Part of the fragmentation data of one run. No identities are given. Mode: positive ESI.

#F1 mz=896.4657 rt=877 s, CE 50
813.4544 = 100

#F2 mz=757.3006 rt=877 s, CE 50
538.8517 = 38
654.3584 = 55
753.6475 = 100

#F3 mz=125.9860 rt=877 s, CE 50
40.7519 = 77
47.2187 = 81
84.9600 = 82
101.5089 = 79
108.0445 = 100
108.5195 = 69
110.8140 = 83

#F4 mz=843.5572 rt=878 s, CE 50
468.5147 = 92
475.5682 = 100
767.4394 = 96

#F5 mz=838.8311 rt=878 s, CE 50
110.0712 = 100
129.1025 = 73
356.0042 = 50
391.2925 = 45
421.1590 = 54
705.5657 = 55
751.9879 = 51

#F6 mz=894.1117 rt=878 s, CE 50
856.2320 = 100

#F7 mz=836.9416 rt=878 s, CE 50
110.0716 = 100
214.1650 = 53
274.3451 = 47
473.4185 = 49
732.8995 = 52

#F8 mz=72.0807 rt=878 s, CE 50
55.0541 = 2
72.0807 = 100

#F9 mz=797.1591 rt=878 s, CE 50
409.3602 = 27
412.2159 = 28
421.1714 = 30
467.1862 = 30
553.3112 = 73
637.3257 = 30
654.3622 = 97
656.3724 = 59
693.3811 = 36
749.4429 = 36
761.6588 = 31
767.4420 = 100
768.4374 = 58

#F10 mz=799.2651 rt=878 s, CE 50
462.3885 = 86
632.2939 = 86
799.2734 = 100

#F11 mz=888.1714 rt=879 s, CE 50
105.1367 = 32
107.0808 = 27
110.0713 = 100
120.0812 = 40
129.1024 = 30
336.7162 = 31
345.3902 = 33

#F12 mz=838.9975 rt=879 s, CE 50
97.9473 = 24
110.0715 = 100
120.0814 = 44
129.1030 = 38
153.8062 = 23
225.9740 = 23
280.9398 = 25
527.2672 = 27
545.5865 = 26

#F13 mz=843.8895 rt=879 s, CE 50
608.1044 = 85
625.3458 = 100
664.4890 = 91
738.6725 = 91
808.4452 = 86

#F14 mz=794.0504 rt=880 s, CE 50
95.2158 = 86
285.6328 = 99
355.6471 = 100
457.6118 = 96

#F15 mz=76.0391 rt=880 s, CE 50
42.5879 = 76
53.0292 = 90
76.0393 = 100

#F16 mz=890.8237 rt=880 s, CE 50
467.1860 = 32
546.2632 = 26
553.3096 = 44
637.3354 = 30
654.3585 = 100
655.3633 = 29
664.3445 = 21
742.0928 = 21
749.4387 = 22
750.4244 = 22
767.4439 = 92
768.4464 = 40
772.4274 = 34
772.9297 = 26
795.4204 = 25
813.4211 = 23
866.5128 = 32
867.4978 = 31

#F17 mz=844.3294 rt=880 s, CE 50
608.1761 = 100

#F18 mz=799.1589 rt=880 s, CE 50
517.2305 = 73
741.3859 = 61
759.9255 = 75
796.0002 = 100

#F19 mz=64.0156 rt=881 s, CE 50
46.3343 = 100
49.3085 = 81

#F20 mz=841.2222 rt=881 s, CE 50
417.2179 = 31
466.2755 = 29
524.2448 = 27
538.2272 = 35
553.3087 = 50
637.3353 = 62
654.3589 = 100
655.3594 = 34
656.3663 = 28
724.3760 = 26
749.4483 = 32
767.4417 = 89
768.4473 = 50
772.4124 = 31
772.9202 = 34
807.4448 = 28
814.4200 = 33
820.4703 = 47

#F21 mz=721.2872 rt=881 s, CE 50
814.8336 = 66
4747.8735 = 87
5670.1855 = 100

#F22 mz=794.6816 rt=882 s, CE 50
114.0499 = 86
166.1254 = 86
174.8041 = 91
182.0661 = 96
226.0453 = 90
226.8386 = 88
230.2211 = 89
253.1162 = 98
286.2276 = 89
303.2487 = 89
312.0768 = 86
348.9315 = 100
396.2264 = 87
470.6732 = 88
480.0085 = 87
516.0627 = 100
730.2022 = 96
741.5133 = 98

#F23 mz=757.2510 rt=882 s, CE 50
488.5862 = 100
527.7899 = 90

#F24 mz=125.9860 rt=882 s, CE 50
40.1114 = 57
60.6059 = 49
84.9596 = 93
90.4384 = 45
95.1714 = 47
97.2509 = 54
100.2478 = 48
108.0446 = 100
120.5990 = 55

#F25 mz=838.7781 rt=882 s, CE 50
110.0709 = 100
117.0289 = 60
143.1150 = 62
302.8535 = 64
695.4218 = 67

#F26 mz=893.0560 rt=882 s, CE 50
887.8326 = 100
890.4023 = 98

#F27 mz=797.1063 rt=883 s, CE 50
453.2405 = 18
466.2739 = 28
467.1884 = 26
536.3023 = 27
538.2253 = 46
553.3120 = 48
607.3456 = 27
654.3578 = 100
655.3652 = 26
767.4432 = 91
768.4370 = 36
772.4280 = 38
772.9255 = 40
775.4501 = 33
793.4299 = 31

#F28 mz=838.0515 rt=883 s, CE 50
709.6846 = 100

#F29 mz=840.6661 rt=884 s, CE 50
400.1610 = 43
449.2549 = 43
502.2864 = 40
524.2568 = 41
533.2051 = 42
579.0558 = 42
654.3585 = 100
767.4487 = 93
838.5574 = 50

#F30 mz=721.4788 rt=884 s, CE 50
436.6057 = 100

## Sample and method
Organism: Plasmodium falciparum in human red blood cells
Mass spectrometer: Thermo Orbitrap Exploris 240
Sample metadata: strain: PfD7-GFP; material: red blood cells; dose: 41 µM; health: infected; time: 12 h; chromatography: HILIC; Atlantis Premier BEH Z-HILIC (100 x 2.1mm, 1.7um)
Study: A Metabolite-Based Resistance Mechanism Against Malaria
